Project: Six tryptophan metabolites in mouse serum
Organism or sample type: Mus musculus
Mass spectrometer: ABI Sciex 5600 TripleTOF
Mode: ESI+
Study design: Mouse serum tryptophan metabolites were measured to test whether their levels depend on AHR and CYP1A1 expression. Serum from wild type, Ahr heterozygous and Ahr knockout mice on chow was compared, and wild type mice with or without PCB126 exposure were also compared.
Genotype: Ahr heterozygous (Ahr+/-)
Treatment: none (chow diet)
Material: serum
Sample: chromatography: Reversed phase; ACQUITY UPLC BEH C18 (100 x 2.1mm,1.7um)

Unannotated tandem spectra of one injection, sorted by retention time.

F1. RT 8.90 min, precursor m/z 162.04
70.0643/18
73.0269/100
116.0704/50
116.0808/10

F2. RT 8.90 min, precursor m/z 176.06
176.0590/100
176.1092/81
176.1542/35

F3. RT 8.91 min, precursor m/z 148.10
148.0407/50
148.0794/100

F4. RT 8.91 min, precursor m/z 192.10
189.0687/26
190.0782/40
192.1019/100

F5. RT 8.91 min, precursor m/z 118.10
55.9344/3
58.0646/100
59.0718/26
71.9282/3
72.9356/20
89.9390/2

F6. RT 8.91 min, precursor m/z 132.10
62.9263/44
72.9376/100
89.9370/26

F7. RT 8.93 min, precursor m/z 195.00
89.0569/32
91.0528/40
93.0674/8
121.0640/28
135.0426/30
136.0451/10
139.0789/100
163.0737/70
165.0700/54
177.1238/51

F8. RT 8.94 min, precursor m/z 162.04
70.0638/21
70.0703/7
73.0285/100
105.0723/4
106.0702/4
116.0678/15
116.0749/36
134.1044/7
144.0661/14

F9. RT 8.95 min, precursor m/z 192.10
192.0833/80
192.1009/100

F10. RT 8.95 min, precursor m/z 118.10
57.8898/3
58.0644/100
59.0717/25
71.9287/4
72.9355/10

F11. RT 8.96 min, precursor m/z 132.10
71.9313/49
73.9348/100

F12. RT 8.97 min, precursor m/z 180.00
165.0682/100

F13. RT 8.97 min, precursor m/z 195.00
75.0416/8
77.0363/46
79.0491/12
95.0476/17
105.0687/27
119.0850/9
121.0322/10
125.0608/10
163.0692/100
166.0772/11
167.0764/56
177.0827/12

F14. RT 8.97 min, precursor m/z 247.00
55.0533/5
83.0846/3
93.0686/3
97.1002/7
107.0839/3
125.0948/12
135.0812/2
153.0905/4
171.1011/22
189.1124/2
201.0917/2
211.1336/2
229.1430/100

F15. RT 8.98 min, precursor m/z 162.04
70.0659/22
73.0279/100
116.0688/35
146.0963/2

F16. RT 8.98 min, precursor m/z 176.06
150.0434/100

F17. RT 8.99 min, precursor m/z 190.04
189.0649/22
190.0711/100

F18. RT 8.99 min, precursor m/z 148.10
103.0553/100

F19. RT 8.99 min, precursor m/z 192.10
192.1029/100

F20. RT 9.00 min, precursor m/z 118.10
55.9342/2
55.9429/3
58.0647/100
59.0719/30
71.9271/3
72.9362/7
89.9376/3

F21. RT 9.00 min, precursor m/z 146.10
72.9351/100

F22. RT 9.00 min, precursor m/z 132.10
72.9344/100
73.9351/42

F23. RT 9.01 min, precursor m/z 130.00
130.0604/100

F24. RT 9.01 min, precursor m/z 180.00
110.0578/100

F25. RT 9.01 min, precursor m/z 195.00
77.0433/54
79.0553/91
95.0837/40
121.0666/68
137.1044/72
149.1004/100
163.0696/26
167.0702/79
177.0735/82
177.0913/54

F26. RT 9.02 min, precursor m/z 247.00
55.0528/6
69.0698/5
79.0541/2
81.0699/3
83.0856/4
97.1016/10
107.0864/3
117.0659/3
125.0946/16
143.0683/4
153.0923/3
171.1003/39
211.1324/4
229.1421/100
232.0977/8

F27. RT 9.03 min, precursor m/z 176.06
150.0433/55
176.0619/100

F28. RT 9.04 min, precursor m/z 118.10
55.9323/4
58.0646/100
59.0728/20
72.9360/12
89.9397/3

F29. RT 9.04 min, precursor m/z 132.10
62.9293/31
73.9389/100
89.9384/98

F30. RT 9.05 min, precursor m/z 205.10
115.0480/100
117.0635/43
149.0180/98
149.0308/16
162.0822/68

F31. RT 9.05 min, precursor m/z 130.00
84.0441/100

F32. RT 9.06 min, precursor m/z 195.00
77.0389/100
93.0687/82
121.0307/16
121.0641/78
124.0479/48
149.0928/35
153.0883/79
163.0712/55
165.0669/27
167.0846/18

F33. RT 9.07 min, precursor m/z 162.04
70.0628/12
70.0660/4
73.0279/100
116.0690/49

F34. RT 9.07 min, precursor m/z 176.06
130.0844/100

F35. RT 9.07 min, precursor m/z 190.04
130.0634/100

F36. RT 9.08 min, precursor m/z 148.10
130.0217/100

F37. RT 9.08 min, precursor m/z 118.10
55.9350/5
58.0646/100
59.0720/32
71.9273/3
72.9383/9

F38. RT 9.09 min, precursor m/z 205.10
65.0378/34
91.0543/50
135.0854/36
149.0257/70
187.1136/100

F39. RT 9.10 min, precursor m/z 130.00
130.0619/100

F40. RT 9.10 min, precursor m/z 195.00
77.0373/33
79.0558/11
81.0716/34
91.0523/36
95.0533/73
135.1133/14
152.0635/61
163.0730/95
165.0665/32
180.0876/100

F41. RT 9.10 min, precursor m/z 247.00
55.0547/8
81.0693/3
83.0879/3
97.1022/4
123.0854/3
125.0602/3
125.0943/10
143.0801/3
145.1049/3
147.1157/4
171.1007/17
193.1187/3
204.0664/23
211.1361/3
229.1434/100
232.0964/13

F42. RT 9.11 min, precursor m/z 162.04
56.0491/3
70.0635/9
73.0279/100
116.0619/15
116.0721/41

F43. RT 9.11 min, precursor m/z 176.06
175.0686/100
176.0686/75

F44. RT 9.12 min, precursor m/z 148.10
65.0397/100

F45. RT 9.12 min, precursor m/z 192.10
192.0806/100

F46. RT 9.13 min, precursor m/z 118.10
58.0656/100
59.0725/30
71.9274/3
72.9343/7

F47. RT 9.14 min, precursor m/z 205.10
105.0671/46
121.0643/33
126.0251/33
128.0608/51
145.0957/72
149.0256/100
187.0442/41
187.1118/41

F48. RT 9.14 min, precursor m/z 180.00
180.0969/100

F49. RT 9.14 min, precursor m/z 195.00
105.0675/48
121.0632/26
152.0558/58
164.0626/60
165.0663/30
165.0775/100

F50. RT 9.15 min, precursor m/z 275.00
128.0608/52
153.1055/19
154.0939/19
170.1192/40
171.1185/100
257.1976/49

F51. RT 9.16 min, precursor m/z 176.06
150.0445/92
176.0594/100

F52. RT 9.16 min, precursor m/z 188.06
128.0455/100

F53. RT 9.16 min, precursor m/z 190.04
188.0502/100

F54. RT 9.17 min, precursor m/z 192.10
105.0631/100

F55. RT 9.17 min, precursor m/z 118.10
58.0649/100
59.0722/31
72.9389/9

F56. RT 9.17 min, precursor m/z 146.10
59.9295/100

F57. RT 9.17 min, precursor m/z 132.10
132.0447/100

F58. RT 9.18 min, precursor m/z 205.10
149.0171/100
153.0652/29
159.1094/49
172.0928/20

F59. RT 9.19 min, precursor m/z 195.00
109.0988/16
135.1207/91
136.0378/37
163.0713/100
165.0587/91
177.0903/21

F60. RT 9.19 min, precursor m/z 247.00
69.0694/3
83.0838/3
97.1051/12
107.0831/3
115.0532/3
119.0836/3
125.0923/12
131.0818/3
143.0708/7
153.0874/6
171.1031/25
201.1038/6
204.0753/6
229.1131/4
229.1427/100
232.0923/15
232.1040/5

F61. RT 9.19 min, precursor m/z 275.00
72.0441/13
125.0997/17
125.1131/9
198.1481/22
229.0843/24
257.1867/100
260.0929/13

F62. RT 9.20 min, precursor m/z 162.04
70.0659/18
73.0284/100
88.0728/11
116.0696/56

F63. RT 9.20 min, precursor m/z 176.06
176.0565/17
176.0698/100
176.1384/58

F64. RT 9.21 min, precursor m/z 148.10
102.0311/100

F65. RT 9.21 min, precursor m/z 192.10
192.0922/100

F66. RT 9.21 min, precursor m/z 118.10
55.9354/3
58.0646/100
59.0725/26
71.9286/6
72.9354/4

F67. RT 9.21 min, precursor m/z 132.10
72.9346/100

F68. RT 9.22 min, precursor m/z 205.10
77.0407/19
129.0704/37
159.1224/37
187.1079/100
189.0631/20

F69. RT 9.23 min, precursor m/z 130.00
84.0432/100

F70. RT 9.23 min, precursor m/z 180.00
180.0803/100

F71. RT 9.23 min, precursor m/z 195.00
65.0393/8
67.0508/25
107.0840/48
115.0518/6
121.0664/46
135.0379/6
135.0732/24
163.0822/7
165.0730/100

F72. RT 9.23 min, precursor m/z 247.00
55.0542/7
69.0692/8
97.1029/8
107.0880/2
125.0954/26
155.0863/2
171.1003/26
211.1336/8
229.1396/100

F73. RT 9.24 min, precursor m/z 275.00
67.0560/12
115.0382/8
119.0844/16
125.0955/12
133.0995/8
135.1183/26
157.0889/55
171.1037/38
179.9392/20
204.0623/31
226.1360/33
229.0823/100
229.1090/33
257.1964/35

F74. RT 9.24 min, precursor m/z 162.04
70.0664/11
73.0277/100
116.0688/37
144.0621/5
